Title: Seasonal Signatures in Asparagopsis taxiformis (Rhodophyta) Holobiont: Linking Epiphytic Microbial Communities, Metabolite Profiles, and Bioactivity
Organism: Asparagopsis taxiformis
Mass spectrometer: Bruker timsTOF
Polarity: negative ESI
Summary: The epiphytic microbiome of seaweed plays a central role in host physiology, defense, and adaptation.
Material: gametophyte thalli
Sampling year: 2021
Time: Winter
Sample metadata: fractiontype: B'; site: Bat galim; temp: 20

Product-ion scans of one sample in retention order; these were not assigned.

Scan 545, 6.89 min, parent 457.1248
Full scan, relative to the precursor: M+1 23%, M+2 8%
{291.1986, 14%}
{311.1676, 100%}
{312.1633, 19%}
{312.1686, 17%}

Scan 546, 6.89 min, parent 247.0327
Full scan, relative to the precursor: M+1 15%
{181.0394, 19%}
{247.0332, 100%}

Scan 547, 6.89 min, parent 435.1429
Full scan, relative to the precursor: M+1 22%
{194.2175, 35%}
{311.1546, 28%}
{311.1683, 100%}
{312.1757, 32%}

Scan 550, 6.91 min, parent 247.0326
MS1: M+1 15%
{181.0390, 5%}
{247.0320, 100%}

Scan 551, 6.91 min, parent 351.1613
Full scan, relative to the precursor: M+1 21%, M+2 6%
{311.1699, 100%}

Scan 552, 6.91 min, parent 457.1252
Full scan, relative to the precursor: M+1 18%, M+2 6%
{311.1689, 100%}
{352.8688, 11%}

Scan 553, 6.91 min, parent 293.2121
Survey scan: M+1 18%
{188.9382, 100%}
{221.1571, 30%}
{236.1082, 27%}
{293.2095, 61%}

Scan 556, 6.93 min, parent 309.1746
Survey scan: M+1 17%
{183.0141, 6%}
{309.1740, 100%}

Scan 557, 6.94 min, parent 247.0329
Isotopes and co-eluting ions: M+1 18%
{181.0423, 9%}
{247.0333, 100%}

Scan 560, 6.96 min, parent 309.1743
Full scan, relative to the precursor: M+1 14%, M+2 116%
{183.0108, 3%}
{209.1138, 2%}
{220.9173, 1%}
{309.1747, 100%}

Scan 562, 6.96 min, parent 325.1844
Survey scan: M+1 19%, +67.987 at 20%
{325.1668, 15%}
{325.1844, 100%}

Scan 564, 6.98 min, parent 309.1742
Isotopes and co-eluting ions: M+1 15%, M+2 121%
{122.9773, 2%}
{204.7357, 2%}
{309.1741, 100%}

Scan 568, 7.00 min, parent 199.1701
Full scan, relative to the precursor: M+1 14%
{199.1704, 100%}

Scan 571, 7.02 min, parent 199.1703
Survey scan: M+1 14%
{199.1707, 100%}

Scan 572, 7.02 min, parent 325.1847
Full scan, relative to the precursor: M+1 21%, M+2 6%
{188.9396, 4%}
{325.1840, 100%}

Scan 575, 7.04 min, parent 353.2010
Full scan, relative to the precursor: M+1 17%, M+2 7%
{353.1995, 100%}

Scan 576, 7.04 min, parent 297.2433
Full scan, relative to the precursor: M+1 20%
{279.2332, 44%}
{297.2456, 100%}

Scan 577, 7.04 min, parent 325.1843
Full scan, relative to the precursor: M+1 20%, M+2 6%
{183.0105, 7%}
{325.1848, 100%}

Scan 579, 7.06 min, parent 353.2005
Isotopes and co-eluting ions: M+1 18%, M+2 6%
{353.1996, 100%}

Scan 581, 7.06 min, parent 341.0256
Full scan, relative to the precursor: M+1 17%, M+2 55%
{111.9969, 100%}

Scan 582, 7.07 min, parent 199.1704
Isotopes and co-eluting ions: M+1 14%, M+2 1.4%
{106.3968, 6%}
{199.1694, 100%}

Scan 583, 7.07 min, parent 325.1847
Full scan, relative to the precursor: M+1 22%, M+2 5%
{183.0122, 5%}
{325.1844, 100%}

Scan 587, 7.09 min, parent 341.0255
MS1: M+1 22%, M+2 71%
{111.9959, 100%}

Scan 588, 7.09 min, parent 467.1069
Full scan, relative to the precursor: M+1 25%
{126.9054, 100%}
{325.1883, 49%}
{389.2552, 55%}
{407.2656, 99%}

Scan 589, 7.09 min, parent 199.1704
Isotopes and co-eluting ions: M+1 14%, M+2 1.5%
{199.1150, 7%}
{199.1702, 100%}

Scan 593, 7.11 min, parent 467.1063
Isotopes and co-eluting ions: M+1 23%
{126.9045, 49%}
{325.1841, 100%}
{407.2675, 45%}

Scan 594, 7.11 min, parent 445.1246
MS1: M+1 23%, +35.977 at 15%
{126.9043, 100%}

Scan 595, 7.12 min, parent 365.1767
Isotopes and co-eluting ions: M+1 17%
{305.1965, 42%}
{325.1842, 100%}
{326.1911, 44%}

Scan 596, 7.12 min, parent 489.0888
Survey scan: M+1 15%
{126.9056, 23%}
{325.1843, 100%}

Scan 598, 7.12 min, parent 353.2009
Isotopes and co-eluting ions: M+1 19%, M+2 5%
{353.1976, 100%}

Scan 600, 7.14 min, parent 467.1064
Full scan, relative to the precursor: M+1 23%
{126.9045, 100%}
{389.2506, 48%}
{407.2622, 81%}
{408.2602, 46%}

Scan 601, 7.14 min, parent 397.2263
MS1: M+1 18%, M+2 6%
{397.2270, 100%}

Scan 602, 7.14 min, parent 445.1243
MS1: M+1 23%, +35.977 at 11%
{126.9048, 100%}

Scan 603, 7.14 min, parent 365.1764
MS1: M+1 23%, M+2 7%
{305.1976, 84%}
{325.1855, 100%}

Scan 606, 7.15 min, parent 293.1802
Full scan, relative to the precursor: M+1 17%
{220.1471, 29%}
{293.1794, 100%}

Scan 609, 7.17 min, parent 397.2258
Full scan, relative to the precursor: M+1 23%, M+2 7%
{397.2262, 100%}

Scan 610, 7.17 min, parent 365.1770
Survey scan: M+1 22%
{325.1861, 100%}

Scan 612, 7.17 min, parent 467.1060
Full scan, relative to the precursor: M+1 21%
{126.9018, 100%}
{321.1837, 65%}
{325.1836, 65%}
{389.2572, 92%}

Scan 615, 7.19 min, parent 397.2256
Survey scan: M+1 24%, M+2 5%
{126.9049, 10%}
{397.2264, 100%}

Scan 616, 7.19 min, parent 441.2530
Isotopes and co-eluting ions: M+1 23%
{334.8914, 14%}
{441.2535, 100%}

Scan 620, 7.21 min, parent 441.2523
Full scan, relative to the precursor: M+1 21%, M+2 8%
{126.9037, 7%}
{294.1840, 8%}
{325.1809, 8%}
{334.8951, 18%}
{365.1599, 8%}
{441.2506, 100%}

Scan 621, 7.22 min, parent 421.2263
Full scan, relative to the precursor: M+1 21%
{126.9050, 97%}
{325.1831, 82%}
{339.1952, 100%}
{421.2235, 97%}

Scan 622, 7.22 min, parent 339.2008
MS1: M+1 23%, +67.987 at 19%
{339.2006, 100%}
{339.2265, 16%}

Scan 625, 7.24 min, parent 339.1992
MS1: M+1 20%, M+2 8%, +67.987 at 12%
{295.2304, 19%}
{339.1993, 100%}

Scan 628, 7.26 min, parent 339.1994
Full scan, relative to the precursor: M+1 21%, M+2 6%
{339.2010, 100%}

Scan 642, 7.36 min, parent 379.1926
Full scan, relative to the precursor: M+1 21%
{317.2085, 81%}
{339.2016, 100%}

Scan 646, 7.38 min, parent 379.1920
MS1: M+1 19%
{339.2003, 100%}
{340.2028, 54%}

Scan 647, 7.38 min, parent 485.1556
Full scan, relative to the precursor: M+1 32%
{126.9037, 42%}
{339.2001, 100%}
{400.8673, 36%}

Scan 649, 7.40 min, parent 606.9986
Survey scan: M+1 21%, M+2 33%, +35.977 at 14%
{126.9050, 100%}

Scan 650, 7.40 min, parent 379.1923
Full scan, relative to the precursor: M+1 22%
{317.2105, 100%}

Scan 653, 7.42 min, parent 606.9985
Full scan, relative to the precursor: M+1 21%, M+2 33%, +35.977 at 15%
{126.9050, 100%}

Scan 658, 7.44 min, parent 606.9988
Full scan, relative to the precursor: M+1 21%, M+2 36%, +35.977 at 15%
{126.9052, 100%}

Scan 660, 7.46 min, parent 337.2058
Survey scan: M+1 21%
{337.2050, 100%}

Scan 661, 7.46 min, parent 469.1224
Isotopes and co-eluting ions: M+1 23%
{126.9041, 86%}
{389.2605, 100%}

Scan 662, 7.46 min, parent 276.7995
{126.9053, 100%}

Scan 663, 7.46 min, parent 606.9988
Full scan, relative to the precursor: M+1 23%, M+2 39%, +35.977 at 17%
{126.9051, 100%}

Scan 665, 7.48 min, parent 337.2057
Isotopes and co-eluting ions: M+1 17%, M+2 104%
{337.2058, 100%}

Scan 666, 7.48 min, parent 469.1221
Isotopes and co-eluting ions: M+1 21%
{126.9050, 100%}
{389.2563, 45%}
{407.2530, 40%}
{408.2659, 69%}

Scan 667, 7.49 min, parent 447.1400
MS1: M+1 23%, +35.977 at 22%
{126.9050, 100%}

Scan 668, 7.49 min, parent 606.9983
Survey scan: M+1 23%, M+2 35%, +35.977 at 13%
{126.9050, 100%}

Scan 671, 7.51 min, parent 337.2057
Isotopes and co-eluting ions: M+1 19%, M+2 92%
{209.1536, 5%}
{337.2045, 100%}

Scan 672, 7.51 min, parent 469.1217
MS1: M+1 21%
{126.9032, 100%}

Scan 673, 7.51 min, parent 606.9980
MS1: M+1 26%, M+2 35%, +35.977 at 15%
{126.9050, 100%}
